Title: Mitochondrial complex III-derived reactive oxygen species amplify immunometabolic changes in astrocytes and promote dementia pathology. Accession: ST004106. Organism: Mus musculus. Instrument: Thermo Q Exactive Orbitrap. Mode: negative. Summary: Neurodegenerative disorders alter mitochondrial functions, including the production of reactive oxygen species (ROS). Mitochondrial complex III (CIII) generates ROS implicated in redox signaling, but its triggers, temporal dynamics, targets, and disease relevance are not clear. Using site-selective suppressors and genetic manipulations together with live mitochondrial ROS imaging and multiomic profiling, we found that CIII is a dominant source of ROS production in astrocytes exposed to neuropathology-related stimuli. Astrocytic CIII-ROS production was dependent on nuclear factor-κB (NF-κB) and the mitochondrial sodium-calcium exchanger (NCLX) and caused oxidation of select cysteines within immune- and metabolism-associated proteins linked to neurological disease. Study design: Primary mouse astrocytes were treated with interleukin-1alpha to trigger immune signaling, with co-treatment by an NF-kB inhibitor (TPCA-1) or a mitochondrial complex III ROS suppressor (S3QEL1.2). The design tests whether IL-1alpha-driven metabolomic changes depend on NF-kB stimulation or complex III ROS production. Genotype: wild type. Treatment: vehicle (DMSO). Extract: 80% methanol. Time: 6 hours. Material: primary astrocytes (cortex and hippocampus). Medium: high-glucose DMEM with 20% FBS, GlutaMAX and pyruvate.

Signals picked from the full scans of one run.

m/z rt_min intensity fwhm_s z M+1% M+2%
276.937 15.14 1.9e5 62 1 16 -
298.931 15.14 8.9e4 58 - - -
356.861 15.14 3.8e4 80 - - -
98.967 15.14 3.8e4 141 - - -
244.997 15.16 6.9e4 16 - - -
422.087 15.18 2.9e5 14 1 16 -
396.895 15.18 6.0e4 56 - - -
304.188 15.18 5.9e4 19 - - -
380.922 15.18 4.6e4 45 - - -
304.079 15.18 3.9e4 10 - - -
338.048 15.18 3.8e4 25 - - -
200.943 15.18 3.7e4 163 - - -
358.927 15.18 3.0e4 49 - - -
432.970 15.21 1.2e5 16 - - -
342.966 15.21 6.9e4 45 - - -
320.971 15.21 4.9e4 50 - - -
402.974 15.21 3.2e4 52 - - -
353.004 15.21 2.8e4 10 - - -
370.020 15.23 9.8e4 16 - - -
215.981 15.23 6.5e4 14 - - -
320.984 15.23 5.5e4 58 - - -
175.946 15.23 4.2e4 49 - - -
184.938 15.25 3.0e4 35 - - -
256.950 15.25 2.8e4 41 - - -
176.944 15.27 3.3e4 48 - - -
238.981 15.29 3.0e5 71 - - -
464.098 15.31 4.1e4 16 - - -
264.952 15.34 1.5e5 81 - - -
254.913 15.36 2.8e5 48 - - -
314.880 15.36 5.3e4 35 - - -
236.902 15.36 4.4e4 40 - - -
96.972 15.38 4.1e4 17 - - -
429.422 15.38 3.2e4 23 - - -
252.924 15.40 2.6e5 36 - - -
320.461 15.40 8.2e4 18 2 29 -
642.931 15.40 3.9e4 17 - - -
253.093 15.40 3.2e4 150 - - -
274.872 15.42 1.1e5 30 - - -
442.017 15.42 1.0e5 18 - - -
302.482 15.42 9.8e4 18 - - -
154.966 15.42 9.8e4 19 - - -
663.911 15.42 8.1e4 17 1 30 -
625.957 15.42 5.4e4 19 - - -
543.949 15.42 5.2e4 14 - - -
739.906 15.42 4.1e4 18 - - -
761.888 15.42 3.7e4 16 - - -
201.016 15.42 3.4e4 257 - - -
272.894 15.42 3.0e4 47 - - -
272.471 15.44 1.4e5 18 - - -
262.961 15.44 3.2e4 53 - - -
386.033 15.44 2.9e4 12 - - -
641.928 15.47 1.4e5 18 - - -
380.433 15.47 4.7e4 14 - - -
262.039 15.47 3.7e4 17 - - -
234.914 15.49 1.3e5 36 - - -
178.884 15.49 2.7e4 36 - - -
323.146 15.51 1.4e5 23 - - -
312.891 15.51 7.1e4 31 - - -
330.901 15.51 5.9e4 36 - - -
421.123 15.51 2.9e4 21 - - -
168.991 15.51 2.8e4 12 - - -
95.976 15.53 1.1e5 152 - - -
116.983 15.53 2.9e4 63 - - -
194.902 15.55 3.0e4 21 - - -
269.941 15.57 6.0e4 32 - - -
401.992 15.60 2.8e4 11 - - -
236.870 15.64 6.8e4 18 - - -
242.873 15.64 6.7e4 22 - - -
240.871 15.66 1.9e5 18 - - -
238.870 15.66 1.2e5 18 - - -
234.872 15.66 1.1e5 20 - - -
162.893 15.66 5.8e4 19 - - -
159.894 15.66 3.6e4 18 - - -
145.092 15.68 5.0e4 10 - - -
160.892 15.68 3.9e4 22 - - -
156.895 15.68 3.5e4 18 - - -
237.871 15.70 1.3e5 20 - - -
289.107 15.70 4.6e4 27 - - -
135.031 15.70 3.3e4 13 - - -
239.871 15.72 6.3e4 20 - - -
482.980 15.72 4.6e4 31 - - -
306.076 15.74 3.9e5 106 1 13 4
289.010 15.74 2.3e5 16 - - -
325.065 15.74 1.8e5 28 1 17 16
402.995 15.74 1.4e5 16 - - -
363.021 15.74 1.2e5 23 - - -
237.124 15.74 1.1e5 161 - - -
460.998 15.74 4.1e4 27 - - -
243.075 15.76 1.2e5 24 - - -
601.010 15.76 1.1e5 15 - - -
175.025 15.76 7.7e4 18 - - -
385.016 15.76 7.7e4 27 - - -
132.030 15.76 7.6e4 105 - - -
146.095 15.76 7.5e4 22 - - -
288.112 15.76 5.8e4 27 - - -
411.150 15.76 5.5e4 22 - - -
698.984 15.76 4.7e4 15 - - -
137.987 15.76 3.9e4 123 - - -
289.512 15.76 3.9e4 19 - - -
265.057 15.79 3.4e5 24 1 7 -
